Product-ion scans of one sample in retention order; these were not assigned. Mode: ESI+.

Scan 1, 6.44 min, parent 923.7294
+++ (>30%): 271.2034 409.3462 425.3392 427.3550
++ (10-30%): 355.2629 407.3270 410.3487 426.3425 428.3601 443.3469
+ (<10%): 125.0968 153.1266 155.1441 253.1938 255.2100 272.2108 273.2206 299.2374 301.2531 325.2516 337.2499 373.2748 391.3331 408.3360 429.3585 444.3548 445.3580 483.3428

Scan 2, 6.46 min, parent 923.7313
+++ (>30%): 271.2053 407.3310 425.3399 426.3431 427.3545
++ (10-30%): 253.1934 255.2098 325.2519 409.3442 428.3598 443.3522
+ (<10%): 153.1275 159.1187 272.2085 273.2171 299.2363 307.2391 326.2563 337.2888 355.2693 408.3337 410.3481 411.3247 429.3384 444.3512 445.3607 467.3130 483.3408

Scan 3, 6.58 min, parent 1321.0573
+++ (>30%): 399.3255 417.3351 435.3459 869.6882 870.6902
++ (10-30%): 418.3395 436.3496 457.3275 871.6943 891.6719
+ (<10%): 273.2202 400.3277 419.3416 437.3539 452.3744 458.3313 851.6772 852.6823 872.7023 892.6754

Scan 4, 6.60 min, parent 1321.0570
+++ (>30%): 417.3355 435.3456 869.6888 870.6922
++ (10-30%): 399.3254 400.3303 418.3364 436.3507 457.3287 891.6763
+ (<10%): 273.2201 419.3437 425.0873 437.3542 455.3105 458.3311 851.6882 871.6902 892.6774

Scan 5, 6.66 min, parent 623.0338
+++ (>30%): 477.9869 540.0046 623.0318
++ (10-30%): 351.9647 393.9742 413.9737 415.9742 455.9889 475.9964 541.0093 558.0107 619.4387 620.4439
+ (<10%): 285.9527 289.9451 290.9319 292.9289 311.9485 331.9533 349.9638 373.9652 395.9681 457.9964 478.9901 519.9926 539.9100 559.0258 621.4410

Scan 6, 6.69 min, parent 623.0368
+++ (>30%): 477.9894 540.0065 623.0313
++ (10-30%): 331.9565 351.9612 393.9707 413.9757 415.9733 455.9871 475.9920 541.0135 558.0140 620.4512
+ (<10%): 125.9903 247.9330 287.9520 289.9368 290.9275 292.9291 309.9478 311.9486 329.9567 416.9640 455.9203 457.9805 478.9882 559.0238 619.4402

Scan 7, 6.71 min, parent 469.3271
+++ (>30%): 439.3164 469.3265
++ (10-30%): 440.3190
+ (<10%): 145.1040 441.3254 457.3236 458.3320 467.3090

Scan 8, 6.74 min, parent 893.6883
+++ (>30%): 111.0807 411.3217 429.3301 430.3315
++ (10-30%): 137.0958 271.2032 273.2195 329.2449 381.3070 397.3089 399.3253 412.3285 417.3431 445.2504 445.3274 457.3314 458.3176 469.3025
+ (<10%): 139.1148 231.1720 267.1874 311.2233 379.2522 393.3203 437.3014 447.3379 457.2586 485.3592

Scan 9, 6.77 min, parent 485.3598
+++ (>30%): 485.3585
++ (10-30%): 483.3462
+ (<10%): 111.0507 117.0592 121.0950 133.0999 147.1125 159.1262 168.1107 171.1151 172.1110 175.0636 175.1093 177.0928 193.0021 199.1473 213.1537 217.1555 239.1822 271.2040 282.2191 399.3161 409.2903 411.3497 453.2615 455.3358 469.2824 483.2591

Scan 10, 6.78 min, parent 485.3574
+++ (>30%): 485.3609
++ (10-30%): 483.3416
+ (<10%): 105.0636 135.1218 151.0744 159.1192 160.1296 161.1230 176.1565 184.1236 190.0537 199.1504 201.1537 213.1671 214.1632 231.1682 249.1486 255.2207 256.2070 271.2046 281.1976 311.1002 382.1779 384.3387 412.3012 464.2668 482.2740 483.2805

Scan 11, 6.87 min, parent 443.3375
+++ (>30%): 95.0888 105.0760 107.0869 109.0958 119.0880 125.0977 133.0927 134.1067 147.1208 157.1073 158.1040 159.1196 161.1350 163.1467 171.1208 173.1364 201.1638 211.1535 255.2058 265.1925 283.2442 287.2087 383.1500 399.3015 409.3309 425.3097 441.3103 441.3290

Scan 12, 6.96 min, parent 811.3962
+++ (>30%): 429.2598 430.2646
++ (10-30%): 405.1211 427.3148
+ (<10%): 184.0404 184.0745 189.0188 273.2169 301.1372 317.1310 353.1480 353.1764 387.3278 388.3268 406.1176 407.2823 427.2502 428.3236 430.1931 431.2310 431.2670 432.2587 483.3372

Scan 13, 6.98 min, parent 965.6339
+++ (>30%): 379.2988 381.3146 397.3128 398.3120 399.3257 415.3178 417.3312 418.3342
++ (10-30%): 125.0968 253.1980 255.2147 271.2057 273.2199 361.2868 380.3006 382.3160 400.3229 413.3008 416.3252 417.2863 427.3134 433.3320 461.2763 479.2905 795.6234 813.6612
+ (<10%): 561.2913 832.6545

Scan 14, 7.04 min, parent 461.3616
+++ (>30%): 223.0615 225.0444 299.0599
++ (10-30%): 125.0956 226.0480 281.0494 285.0045 300.0636
+ (<10%): 107.0841 131.0865 135.1187 145.1025 153.1341 167.0567 173.1304 177.1252 199.1436 209.0155 213.1650 224.0633 227.0272 255.2051 271.2096 283.0336 297.0866 425.3427 426.3544 459.3334

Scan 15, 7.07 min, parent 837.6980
+++ (>30%): 365.3201 383.3285
++ (10-30%): 384.3305 429.2559
+ (<10%): 123.1166 147.1170 149.1333 184.0717 213.1663 215.1816 219.1773 231.1768 245.1912 253.1975 255.2095 257.2291 271.2141 271.2471 273.2260 365.2616 366.3187 369.2945 385.3359 399.3211 401.3359 419.1383 430.2647 487.3004

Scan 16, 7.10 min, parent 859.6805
+++ (>30%): 441.3318 442.3297
++ (10-30%): 429.2609
+ (<10%): 119.0938 137.0946 184.0760 227.1499 271.2082 355.2696 365.2892 383.3410 395.3148 400.3322 419.1387 427.2446 427.3246 428.2506 430.2617 431.2730 439.3190 441.1469 443.2810 445.2529 457.3058 459.3452 467.2925 483.3673 487.3028

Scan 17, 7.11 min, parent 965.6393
+++ (>30%): 379.2985 397.3072 399.3243 415.3211 417.3356
++ (10-30%): 253.1969 271.2037 361.2882 380.2980 381.3116 398.3134 400.3274 416.3224 418.3352 795.6245 814.6511 831.6461
+ (<10%): 125.0935 273.2192 299.2373 382.3165 433.3212 435.3470 453.3577 479.2858 813.5767 813.6477 832.6494

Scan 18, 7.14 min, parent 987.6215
+++ (>30%): 907.6666 908.6728
++ (10-30%): 475.3411 889.6572 909.6682
+ (<10%): 379.3035 397.3167 399.3254 415.3267 417.3371 419.2948 420.3152 439.3164 455.3103 456.3167 457.3253 459.3446 473.3130 475.3020 479.2847 889.5527 890.6558 891.6555 905.6100 907.4986 908.5214 910.6713 987.6189

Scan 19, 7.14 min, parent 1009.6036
+++ (>30%): 1009.6057
+ (<10%): 142.9396 271.2047 379.2970 397.3077 399.3222 415.3118 417.3330 425.2989 425.3511 427.2492 427.3524 429.2792 432.3496 441.2967 441.3228 459.3468 475.2837 475.3347 476.3423 477.3142 479.2808 550.3291 553.3301 555.2848 931.6441 1007.5176 1007.5913

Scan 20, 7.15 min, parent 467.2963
+++ (>30%): 163.0395 227.0878 241.2148 465.3337 467.2981
++ (10-30%): 173.1314 225.0366 242.2215
+ (<10%): 97.1047 109.0984 143.0848 149.0215 161.1246 163.0112 164.0440 183.1019 183.1735 197.1304 227.0434 228.0960 254.2064 267.1234 300.0737 301.0487 397.3016 427.2974 429.3292 431.3307

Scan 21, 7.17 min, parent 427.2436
+++ (>30%): 145.1038 159.1187 167.1066 189.0167 199.1526 213.1545 301.1408 315.0963 315.1240 317.1358
++ (10-30%): 121.1002 143.0876 150.0239 157.1026 169.1241 171.0072 171.1222 197.1286 211.1409 253.2012 254.2040 255.2121 271.2074 281.2248 307.2338 316.1216 318.1484 325.2430

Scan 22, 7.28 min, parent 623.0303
+++ (>30%): 477.9903 540.0058 558.0164 623.0341
++ (10-30%): 289.9465 331.9562 351.9577 393.9645 413.9727 415.9754 455.9895 457.9818 475.9919 540.9944
+ (<10%): 125.9905 204.9749 247.9343 267.9435 269.9377 329.9476 333.9467 345.2455 416.9667 478.9731 494.0139 539.9285 559.0247 621.3300

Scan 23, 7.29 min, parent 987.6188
+++ (>30%): 907.6695 908.6740
++ (10-30%): 439.3206 455.3129 457.3306 459.3340 473.3193 475.3368 889.6517 909.6743
+ (<10%): 135.0006 398.3161 399.3310 417.3414 427.2491 456.3120 460.3608 474.3208 476.3474 537.2856 539.3002 541.3279 543.2726 543.3058 890.6642 905.6735 906.6635 910.6884

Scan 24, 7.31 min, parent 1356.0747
+++ (>30%): 467.3479 468.3519
++ (10-30%): 485.3570
+ (<10%): 465.3339 469.3501 486.3636 911.7134 912.7125

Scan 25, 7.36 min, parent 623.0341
+++ (>30%): 477.9929 540.0054 558.0185 623.0324
++ (10-30%): 331.9519 351.9608 393.9668 413.9734 415.9701 455.9884 475.9919 541.0077
+ (<10%): 142.9378 204.9706 289.9359 291.9358 292.9244 329.9553 332.9422 353.9549 354.9384 393.9218 457.9998 477.9037 478.9874 519.9988 539.9178 559.0168

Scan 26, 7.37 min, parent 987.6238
+++ (>30%): 907.6619 908.6612 909.6853
++ (10-30%): 475.3362 889.6536 910.6872
+ (<10%): 271.2127 397.3030 399.3226 417.3369 439.3115 455.3130 457.3140 459.3371 473.3062 474.3214 476.3423 537.2622 553.2773 889.5959 890.6436 891.5748 891.6774 905.5654 905.6613 908.5155 911.6783 987.6268

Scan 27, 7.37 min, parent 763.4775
+++ (>30%): 357.2029 427.2422 428.2463 429.2584 433.1523
++ (10-30%): 315.1137 430.2447
+ (<10%): 167.1058 170.9992 184.0675 217.1593 245.0609 301.1418 302.1461 315.0435 316.1242 317.1297 351.2802 358.2069 395.2814 395.3123 411.1660 427.1020 427.3214 431.2758 433.0532 434.1545 475.3400

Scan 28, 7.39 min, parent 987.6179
+++ (>30%): 907.6657 908.6773 909.6696
++ (10-30%): 457.3324 475.3343 476.3360 889.6594 905.6469 910.6807 987.6219
+ (<10%): 271.2116 299.2430 381.2956 415.3161 417.3336 455.3105 459.3387 473.3155 475.2898 479.2879 889.5549 890.6467 891.6564 903.6522 906.6611 907.4305 907.4797 911.6846

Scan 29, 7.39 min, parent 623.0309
+++ (>30%): 477.9919 540.0052 558.0134 623.0345
++ (10-30%): 331.9544 351.9559 393.9707 413.9757 415.9646 455.9853 475.9934
+ (<10%): 125.9894 245.9333 248.9800 287.9460 289.9440 290.9178 309.9469 329.9593 333.9410 353.9505 373.9651 457.9615 477.9236 479.0034 539.8684 540.9409 540.9963

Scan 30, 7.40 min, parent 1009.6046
+++ (>30%): 1009.6047
+ (<10%): 273.2179 381.3091 397.2743 399.3296 407.3072 415.3241 417.3253 423.3288 425.2885 425.3423 433.3296 439.3247 441.3493 443.3101 459.2584 459.3401 465.3389 469.3516 475.3609 482.2644 561.2568 561.3389 909.6749 925.6617 1005.5964 1006.5748 1007.6149

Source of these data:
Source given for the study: animalia
Instrument: maXis
Preparation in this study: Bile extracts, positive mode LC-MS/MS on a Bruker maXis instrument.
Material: bile
Method: positive mode LC-MS/MS, maXis
Project: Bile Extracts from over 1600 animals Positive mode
